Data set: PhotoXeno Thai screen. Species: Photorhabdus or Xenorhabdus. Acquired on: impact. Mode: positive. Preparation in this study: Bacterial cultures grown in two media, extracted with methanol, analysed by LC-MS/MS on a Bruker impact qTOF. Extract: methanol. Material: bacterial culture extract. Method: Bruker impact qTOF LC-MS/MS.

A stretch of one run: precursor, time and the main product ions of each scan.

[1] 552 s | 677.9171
Ion m/z & Height \\
239.1387 & 1000 \\
168.1017 & 929 \\
338.2080 & 495 \\
140.1061 & 375 \\
215.1388 & 262 \\
310.2125 & 251 \\
451.2922 & 173 \\
437.1931 & 167 \\
286.1768 & 109 \\
357.2146 & 104 \\
169.1043 & 86 \\
240.1438 & 86 \\
677.9114 & 73 \\
124.0742 & 69 \\
452.2933 & 65 \\
140.0683 & 64 \\
339.2134 & 59 \\
379.1969 & 57 \\
558.8582 & 54 \\
438.1960 & 53 \\
492.2723 & 51 \\
591.3423 & 43 \\
143.0833 & 40 \\
311.2172 & 40 \\
211.1466 & 39 \\
384.7370 & 32 \\
253.1537 & 32 \\
287.1818 & 31 \\

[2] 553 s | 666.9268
Ion m/z & Height \\
338.2072 & 1000 \\
239.1393 & 817 \\
451.2921 & 517 \\
168.1021 & 489 \\
310.2119 & 407 \\
286.1765 & 330 \\
215.1393 & 245 \\
357.2130 & 238 \\
339.2102 & 197 \\
564.3766 & 158 \\
140.1064 & 146 \\
452.2952 & 135 \\
240.1409 & 127 \\
456.2817 & 95 \\
666.9292 & 84 \\
569.3665 & 77 \\
314.2070 & 76 \\
287.1783 & 62 \\
311.2140 & 61 \\
211.1445 & 56 \\
565.3790 & 53 \\
169.1003 & 49 \\
216.1409 & 42 \\
213.1606 & 42 \\
358.2168 & 38 \\
143.0808 & 37 \\
340.2095 & 36 \\
201.1239 & 34 \\

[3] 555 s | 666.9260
Ion m/z & Height \\
338.2077 & 1000 \\
239.1396 & 978 \\
451.2912 & 583 \\
168.1023 & 428 \\
286.1759 & 388 \\
310.2127 & 319 \\
215.1392 & 269 \\
339.2114 & 267 \\
357.2136 & 195 \\
140.1061 & 159 \\
564.3755 & 151 \\
452.2943 & 137 \\
456.2822 & 111 \\
666.9316 & 94 \\
314.2085 & 76 \\
311.2148 & 74 \\
569.3651 & 72 \\
211.1438 & 62 \\
240.1400 & 58 \\
287.1804 & 56 \\
169.1027 & 53 \\
565.3771 & 51 \\
413.2760 & 48 \\
201.1247 & 48 \\
395.2627 & 42 \\
457.2875 & 42 \\
358.2171 & 40 \\
484.3129 & 39 \\

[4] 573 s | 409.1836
Ion m/z & Height \\
409.1827 & 1000 \\
323.1450 & 159 \\
309.1301 & 140 \\
281.1006 & 108 \\
195.0629 & 108 \\
237.1098 & 95 \\
209.0785 & 62 \\
223.0943 & 59 \\
324.1505 & 27 \\
310.1344 & 23 \\
196.0658 & 15 \\
109.0252 & 12 \\
224.0996 & 9 \\
186.1222 & 7 \\
407.1798 & 7 \\
299.1215 & 6 \\
123.0395 & 6 \\
239.1114 & 6 \\
324.2247 & 5 \\
230.9232 & 5 \\
238.1114 & 5 \\
307.1235 & 5 \\
273.0564 & 5 \\
327.1342 & 5 \\

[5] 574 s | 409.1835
Ion m/z & Height \\
409.1834 & 1000 \\
323.1466 & 126 \\
195.0632 & 83 \\
223.0939 & 79 \\
281.0983 & 75 \\
237.1091 & 69 \\
309.1313 & 68 \\
209.0784 & 52 \\
324.1489 & 22 \\
310.1324 & 21 \\
196.0652 & 15 \\
295.1145 & 11 \\
238.1109 & 9 \\
282.1016 & 8 \\
325.1559 & 7 \\
151.0729 & 6 \\
277.1325 & 6 \\

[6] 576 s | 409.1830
Ion m/z & Height \\
409.1836 & 1000 \\
323.1454 & 148 \\
309.1309 & 99 \\
295.1154 & 70 \\
237.1096 & 67 \\
195.0628 & 66 \\
209.0779 & 65 \\
223.0936 & 56 \\
281.1008 & 33 \\
324.1512 & 20 \\
109.0252 & 19 \\
310.1342 & 15 \\
238.1144 & 13 \\
325.1541 & 12 \\
333.1273 & 10 \\
224.0969 & 9 \\
210.0835 & 8 \\
196.0648 & 7 \\
119.0842 & 6 \\
232.0846 & 6 \\
351.1432 & 6 \\
101.0232 & 6 \\
111.1160 & 6 \\
211.0867 & 6 \\
222.0193 & 6 \\
100.1100 & 5 \\
311.1401 & 5 \\
282.1027 & 5 \\

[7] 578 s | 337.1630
Ion m/z & Height \\
337.1640 & 1000 \\
237.1069 & 148 \\
102.0900 & 85 \\
130.1038 & 85 \\
134.9545 & 81 \\
238.1334 & 80 \\
101.9468 & 76 \\
251.1209 & 76 \\
187.0029 & 67 \\
191.0828 & 65 \\
134.9789 & 59 \\
279.0950 & 57 \\
179.9626 & 55 \\
148.1124 & 54 \\
331.1944 & 52 \\
130.9339 & 49 \\
232.9579 & 49 \\
242.1898 & 49 \\
149.0015 & 47 \\
150.9520 & 47 \\
169.9662 & 47 \\
129.0999 & 46 \\
216.0847 & 46 \\
131.9793 & 44 \\
181.0657 & 44 \\
245.1381 & 44 \\
262.1476 & 44 \\
132.9611 & 42 \\

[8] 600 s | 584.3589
Ion m/z & Height \\
584.3591 & 1000 \\
525.3779 & 372 \\
550.3716 & 208 \\
526.3798 & 130 \\
551.3761 & 73 \\
398.2774 & 65 \\
566.3540 & 54 \\
494.3354 & 37 \\
325.1901 & 33 \\
567.3513 & 24 \\
398.3063 & 23 \\
100.1110 & 23 \\
399.2813 & 20 \\
527.3799 & 19 \\
139.1230 & 17 \\
367.2333 & 16 \\
552.3827 & 16 \\
187.0880 & 14 \\
326.1939 & 13 \\
209.1986 & 12 \\
453.2810 & 12 \\
246.1457 & 11 \\
526.4338 & 11 \\
175.0332 & 11 \\
318.0985 & 11 \\
495.3429 & 10 \\
344.9539 & 9 \\
156.1065 & 9 \\

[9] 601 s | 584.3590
Ion m/z & Height \\
584.3608 & 1000 \\
525.3773 & 371 \\
550.3717 & 122 \\
526.3801 & 119 \\
551.3746 & 54 \\
566.3502 & 42 \\
398.2783 & 41 \\
325.1878 & 37 \\
494.3352 & 18 \\
426.2716 & 18 \\
527.3876 & 14 \\
367.2321 & 12 \\
567.3521 & 11 \\
495.3425 & 11 \\
552.3759 & 10 \\
399.2842 & 10 \\
209.2022 & 9 \\
209.0724 & 9 \\
139.1217 & 9 \\
100.1116 & 8 \\
522.3554 & 8 \\
326.1909 & 7 \\
550.4640 & 7 \\
494.3721 & 6 \\
452.2826 & 6 \\
226.1972 & 6 \\
564.0339 & 6 \\
567.4072 & 6 \\

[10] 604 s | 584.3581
Ion m/z & Height \\
584.3588 & 1000 \\
525.3777 & 341 \\
550.3756 & 110 \\
526.3828 & 95 \\
398.2831 & 76 \\
566.3484 & 60 \\
551.3765 & 45 \\
494.3373 & 31 \\
581.2754 & 27 \\
359.2610 & 23 \\
365.9438 & 21 \\
399.2851 & 20 \\
133.0623 & 19 \\
221.0944 & 19 \\
552.3878 & 19 \\
240.1339 & 18 \\
567.3470 & 18 \\
209.1995 & 17 \\
211.2059 & 17 \\
325.1953 & 16 \\
122.0955 & 16 \\
140.1318 & 16 \\
552.8848 & 16 \\
266.2173 & 16 \\
269.1283 & 15 \\
387.2322 & 15 \\
153.1307 & 15 \\
440.3196 & 15 \\

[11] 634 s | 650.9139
Ion m/z & Height \\
239.1389 & 1000 \\
338.2076 & 816 \\
168.1019 & 640 \\
310.2126 & 342 \\
451.2916 & 247 \\
140.1063 & 246 \\
339.2113 & 203 \\
650.9167 & 201 \\
240.1424 & 134 \\
452.2935 & 80 \\
286.1751 & 78 \\
211.1441 & 74 \\
311.2138 & 63 \\
169.1047 & 61 \\
357.2134 & 47 \\
340.2147 & 36 \\
615.4004 & 35 \\
564.3731 & 35 \\
456.2813 & 34 \\
531.8490 & 33 \\
141.1089 & 33 \\
615.8972 & 32 \\
565.8616 & 26 \\
215.1404 & 26 \\
212.1461 & 22 \\
555.3463 & 22 \\
268.1666 & 19 \\
601.8791 & 18 \\

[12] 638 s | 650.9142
Ion m/z & Height \\
239.1386 & 1000 \\
338.2068 & 892 \\
168.1024 & 618 \\
310.2126 & 385 \\
650.9160 & 298 \\
451.2920 & 267 \\
140.1062 & 263 \\
339.2107 & 189 \\
240.1420 & 127 \\
286.1762 & 119 \\
169.1047 & 75 \\
452.2938 & 72 \\
311.2150 & 70 \\
211.1451 & 57 \\
357.2137 & 49 \\
565.3702 & 40 \\
531.8544 & 37 \\
564.3774 & 37 \\
615.3962 & 37 \\
615.8957 & 33 \\
602.3910 & 31 \\
516.3302 & 26 \\
555.3488 & 26 \\
287.1794 & 25 \\
532.3533 & 25 \\
215.1396 & 25 \\
324.1937 & 25 \\
565.8649 & 25 \\
